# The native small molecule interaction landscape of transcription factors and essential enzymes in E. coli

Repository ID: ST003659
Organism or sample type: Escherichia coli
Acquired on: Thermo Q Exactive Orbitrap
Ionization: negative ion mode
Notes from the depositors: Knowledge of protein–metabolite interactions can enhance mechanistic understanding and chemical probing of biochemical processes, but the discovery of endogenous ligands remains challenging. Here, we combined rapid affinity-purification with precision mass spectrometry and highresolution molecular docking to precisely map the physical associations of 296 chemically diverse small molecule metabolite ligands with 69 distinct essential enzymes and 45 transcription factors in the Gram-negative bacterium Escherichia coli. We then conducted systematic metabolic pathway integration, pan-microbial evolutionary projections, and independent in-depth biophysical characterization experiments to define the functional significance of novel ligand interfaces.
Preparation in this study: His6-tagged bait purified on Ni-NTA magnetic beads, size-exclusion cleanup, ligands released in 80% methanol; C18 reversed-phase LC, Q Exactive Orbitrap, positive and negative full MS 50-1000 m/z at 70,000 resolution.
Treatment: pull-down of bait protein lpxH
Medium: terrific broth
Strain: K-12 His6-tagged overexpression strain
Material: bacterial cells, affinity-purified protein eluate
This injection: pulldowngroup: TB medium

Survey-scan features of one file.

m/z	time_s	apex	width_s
230.945	425	3.3e4	37
162.913	425	3.3e4	57
157.032	425	2.9e4	122
297.170	425	2.9e4	24
231.050	425	2.8e4	11
341.124	425	2.8e4	9
387.166	425	2.7e4	11
137.096	425	2.2e4	10
114.055	426	3.3e4	355
239.201	426	3.0e4	7
369.301	428	8.2e4	10
283.137	428	4.9e4	6
353.160	428	2.4e4	10
371.316	429	6.5e4	6
372.808	429	4.1e4	61
343.230	429	4.0e4	33
305.124	429	4.0e4	56
132.867	429	3.7e4	45
214.071	429	3.2e4	14
399.202	429	2.7e4	7
212.092	429	2.6e4	16
157.013	429	2.5e4	16
262.818	430	6.9e4	69
247.082	430	4.2e4	46
357.174	430	4.1e4	5
261.098	430	3.8e4	56
165.058	430	3.5e4	32
307.140	430	3.4e4	21
201.039	430	3.3e4	75
145.013	430	3.2e4	86
188.092	430	3.2e4	25
257.066	430	3.1e4	48
311.113	430	3.1e4	13
309.153	431	3.0e4	8
403.234	431	2.5e4	10
179.055	432	8.7e4	10
162.055	432	4.1e4	385
175.115	434	5.6e4	28
199.115	434	5.6e4	10
234.157	434	3.5e4	13
235.133	434	3.1e4	353
214.832	435	7.5e4	74
245.030	435	7.1e4	33
242.055	435	6.3e4	5
409.037	435	6.2e4	5
397.077	435	4.8e4	5
256.819	435	4.7e4	67
317.070	435	3.7e4	21
349.130	436	1.0e5	5
500.199	436	7.6e4	5
411.038	436	7.4e4	5
701.415	436	6.9e4	7
482.188	436	6.5e4	5
405.065	436	6.3e4	10
227.055	436	4.7e4	39
711.427	437	1.2e5	7
166.993	437	4.8e4	47
219.142	437	4.4e4	26
196.061	437	3.7e4	8
403.197	437	3.6e4	16
303.018	437	3.5e4	20
311.150	438	3.8e4	47
137.891	440	7.8e4	110
316.779	440	5.6e4	13
651.350	440	4.7e4	5
136.039	440	3.4e4	6
283.227	440	3.3e4	10
175.075	441	9.0e4	5
169.016	441	4.6e4	42
413.181	441	4.6e4	7
135.080	441	4.1e4	18
695.376	441	3.9e4	7
467.373	442	6.0e4	14
194.988	442	3.3e4	6
397.223	442	3.1e4	8
450.262	443	9.9e4	5
411.093	443	7.1e4	6
229.965	443	4.0e4	10
585.364	444	9.6e4	5
411.347	446	6.6e4	6
243.018	446	5.0e4	23
189.131	446	4.1e4	19
155.946	446	4.0e4	8
226.006	446	3.6e4	36
385.186	447	5.6e4	12
361.187	447	5.2e4	11
212.834	447	4.8e4	72
429.212	447	4.5e4	18
385.223	447	4.2e4	53
174.954	447	4.2e4	13
165.054	447	4.1e4	166
373.045	447	4.1e4	10
339.290	447	4.0e4	14
431.228	447	3.8e4	16
319.140	447	3.8e4	35
397.186	447	3.6e4	12
209.154	447	3.2e4	6
225.149	448	3.7e4	18
399.238	448	3.6e4	12
211.060	448	3.4e4	11
223.133	449	6.6e4	87
149.096	449	4.5e4	19
298.247	449	4.4e4	11
399.202	449	4.0e4	11
285.171	449	3.7e4	6
475.178	449	3.6e4	7
123.007	449	3.5e4	24
154.050	450	4.9e4	336
339.181	450	4.6e4	52
167.850	450	4.6e4	71
149.955	450	4.3e4	23
111.019	450	3.8e4	14
281.103	450	3.6e4	12
144.054	450	3.2e4	13
468.244	452	6.4e4	11
136.006	453	9.1e4	5
311.974	453	5.7e4	103
297.046	453	4.0e4	17
249.149	453	3.3e4	21
375.024	454	7.6e4	48
708.454	454	7.6e4	5
409.165	454	7.5e4	6
119.024	454	3.3e4	17
297.279	455	7.0e4	11
262.818	455	4.6e4	11
133.065	456	9.5e4	6
164.060	456	5.3e4	22
197.154	456	3.6e4	17
200.173	457	4.3e4	16
177.040	457	3.7e4	18
216.095	459	3.8e4	7
470.261	460	1.1e5	26
439.125	460	6.3e4	6
423.260	460	5.3e4	8
393.213	460	3.6e4	12
383.171	460	3.6e4	7
295.118	460	3.4e4	7
313.238	461	6.6e4	19
207.138	462	4.3e4	19
247.173	462	3.7e4	16
509.420	464	5.9e4	6
341.180	464	4.2e4	6
219.087	465	7.1e4	62
475.178	465	5.1e4	25
265.262	465	4.1e4	13
180.066	465	3.7e4	6
244.119	466	6.3e4	93
216.087	466	6.0e4	101
202.071	466	5.9e4	102
459.202	466	5.1e4	5
174.954	466	5.0e4	35
133.065	466	4.6e4	8
155.946	466	4.3e4	24
408.206	466	4.1e4	8
283.082	466	4.0e4	18
283.191	466	4.0e4	106
274.138	466	3.7e4	12
453.394	467	5.4e4	5
136.039	467	4.6e4	26
363.202	467	4.5e4	22
361.186	468	4.7e4	28
353.215	469	9.0e4	7
257.066	469	5.2e4	34
417.212	469	4.4e4	7
289.093	469	3.7e4	11
165.018	471	1.1e5	360
335.171	471	8.7e4	84
345.246	471	7.9e4	37
247.082	471	6.4e4	59
551.176	471	5.7e4	22
498.256	471	5.2e4	16
232.090	471	5.1e4	18
265.034	471	4.7e4	18
471.261	471	4.6e4	23
401.218	471	4.4e4	65
247.118	471	4.2e4	34
375.166	471	4.2e4	11
183.138	471	4.1e4	122
465.270	471	4.1e4	5
112.039	471	3.5e4	28
364.270	472	1.2e5	12
261.189	472	4.4e4	17
230.945	472	4.3e4	43
194.045	472	4.3e4	81
343.230	472	4.2e4	13
196.884	472	4.0e4	7
247.009	473	7.0e4	83
407.229	473	4.7e4	30
214.071	473	4.0e4	7
333.264	473	3.8e4	6
319.140	474	4.5e4	28
227.055	474	4.3e4	14
431.228	474	4.1e4	10
409.244	474	4.1e4	13
231.050	474	3.9e4	29
245.030	474	3.9e4	16
152.985	474	3.6e4	8
243.051	475	5.9e4	88
201.039	475	4.6e4	53
309.170	475	4.1e4	13
145.086	475	3.9e4	7
163.039	475	3.3e4	13
140.985	477	3.9e4	6
122.031	477	3.7e4	5
235.134	480	4.1e4	6
241.180	480	3.9e4	20
225.149	480	3.5e4	10
393.213	480	3.3e4	6
241.039	482	4.5e4	41
169.122	482	3.8e4	14
481.426	483	1.1e5	7
317.037	483	6.6e4	30
224.027	483	6.6e4	18
244.997	483	6.5e4	42
293.124	483	4.9e4	56
214.071	483	3.2e4	7
232.924	484	5.6e4	14
264.160	484	4.4e4	6
196.884	484	3.9e4	8
551.467	488	7.0e4	8
158.081	488	3.6e4	6
281.103	489	4.0e4	17
186.030	489	3.6e4	8
191.107	490	8.6e4	31
235.170	491	1.0e5	187
189.076	491	4.6e4	144
274.138	491	4.5e4	23
165.055	494	5.6e4	41
183.138	494	5.3e4	7
373.045	495	1.1e5	23
403.234	495	7.1e4	39
359.207	495	5.8e4	25
197.117	495	5.8e4	63
381.337	495	5.0e4	6
383.244	495	4.4e4	13
135.080	495	4.2e4	23
125.899	496	8.8e4	19
443.242	496	6.1e4	7
185.100	496	5.3e4	55
136.990	496	4.9e4	24
180.066	496	4.4e4	8
275.204	497	5.9e4	26
125.096	497	4.8e4	79
369.155	498	6.6e4	63
271.155	498	6.0e4	33
353.161	499	5.7e4	42
525.219	499	5.3e4	20
141.091	501	7.4e4	111
328.276	501	7.2e4	12
429.212	501	7.0e4	33
339.145	501	6.9e4	48
341.251	501	6.8e4	51
431.228	501	6.6e4	13
399.202	501	6.4e4	29
311.223	501	6.4e4	43
413.217	501	6.3e4	78
196.061	501	6.1e4	54
215.128	501	5.9e4	219
325.165	502	7.2e4	25
523.472	503	9.9e4	13
289.220	503	9.0e4	15
199.133	503	8.9e4	440
371.207	503	8.3e4	21
746.462	503	8.1e4	13
375.166	503	7.1e4	33
397.186	503	6.8e4	25
285.171	503	5.5e4	37
355.340	504	1.1e5	16
535.472	504	9.3e4	5
341.288	504	6.0e4	15
151.075	505	8.4e4	73
359.298	511	8.5e4	34
450.223	511	7.3e4	9
200.055	511	7.3e4	31
178.843	512	1.0e5	6
169.016	512	9.2e4	9
297.170	512	8.5e4	28
479.267	512	7.9e4	10
617.390	513	1.1e5	5
161.912	513	9.1e4	16
227.055	513	8.6e4	13
339.181	513	7.7e4	35
303.236	515	1.0e5	34
285.207	515	7.9e4	13
138.018	515	6.8e4	12
185.100	515	6.0e4	10
198.113	516	9.0e4	32
274.137	516	7.4e4	8
421.281	518	1.2e5	29
392.236	518	1.2e5	34
154.050	518	1.0e5	13
389.181	518	9.2e4	41
556.303	518	9.1e4	7
271.155	518	8.6e4	13
503.226	518	7.4e4	9
358.277	519	1.1e5	16
433.299	519	1.0e5	19
151.987	519	9.7e4	28
415.197	519	8.5e4	12
141.091	519	7.3e4	16
261.134	520	1.0e5	42
172.097	520	9.8e4	39
229.144	520	9.8e4	41
226.071	520	7.8e4	14
122.023	522	1.1e5	459
333.273	522	9.4e4	43
431.228	522	8.3e4	12
283.082	523	9.1e4	12
173.956	523	8.1e4	16
243.051	523	8.1e4	12
479.287	524	1.1e5	13
325.129	524	1.1e5	20
216.095	525	9.8e4	30
244.118	525	9.3e4	26
257.066	525	8.1e4	26
203.055	526	1.1e5	51
361.186	526	1.0e5	27
688.491	526	1.0e5	14
341.124	526	9.6e4	35
178.993	526	9.5e4	14
369.191	526	8.5e4	47
163.075	526	8.1e4	8
477.288	527	1.1e5	39
170.045	527	9.8e4	26
413.218	527	9.3e4	8
374.272	529	1.2e5	29
179.074	529	1.1e5	8
226.071	529	9.4e4	16
137.985	529	9.3e4	20
189.076	529	9.1e4	22
369.155	530	8.5e4	22
201.040	530	7.9e4	22
180.066	531	1.0e5	17
482.303	531	1.0e5	19
261.134	532	9.7e4	6
387.166	532	8.5e4	42
402.006	533	1.0e5	39
355.140	534	1.2e5	66
257.066	534	9.5e4	10
275.150	537	9.0e4	66
110.023	538	1.1e5	10
139.937	538	7.4e4	7
525.219	539	1.2e5	7
355.176	539	1.1e5	78
152.985	539	1.1e5	90
375.166	539	1.1e5	22
247.118	539	1.1e5	15
271.155	539	9.7e4	14
246.106	540	1.1e5	46
479.286	541	1.2e5	16
373.150	541	1.0e5	47
369.155	542	1.0e5	10
482.303	542	9.3e4	13
136.039	544	1.2e5	35
587.255	544	1.2e5	32
248.079	544	9.9e4	8
305.124	544	9.6e4	9
415.233	544	9.3e4	7
130.050	545	9.1e4	16
212.056	545	8.1e4	16
343.158	547	1.2e5	15
503.226	547	1.1e5	31
247.118	547	1.1e5	19
199.133	547	1.0e5	42
502.231	547	9.7e4	17
124.998	548	1.0e5	25
315.181	549	9.9e4	8
281.248	551	1.2e5	12
619.299	551	1.0e5	24
299.186	552	1.2e5	81
451.540	552	1.1e5	23
212.092	552	9.2e4	8
341.124	554	1.1e5	7
325.129	555	1.0e5	5
526.270	555	9.8e4	9
216.095	557	1.2e5	19
389.181	557	1.2e5	44
415.197	557	1.1e5	28
172.097	557	1.0e5	8
491.304	557	1.0e5	13
195.102	557	9.5e4	10
361.186	557	9.0e4	31
127.002	560	1.1e5	23
146.023	560	9.1e4	36
369.155	561	1.1e5	14
387.166	561	9.9e4	22
279.163	561	9.6e4	10
224.027	562	1.2e5	15
417.213	563	1.0e5	13
231.050	564	9.0e4	8
943.202	566	1.1e5	6
675.326	567	9.1e4	6
240.059	568	1.2e5	23
154.050	568	1.2e5	20
185.100	568	1.2e5	34
359.134	568	1.1e5	8
665.298	568	1.1e5	15
283.137	568	9.9e4	13
149.002	568	9.4e4	9
281.103	568	8.5e4	9
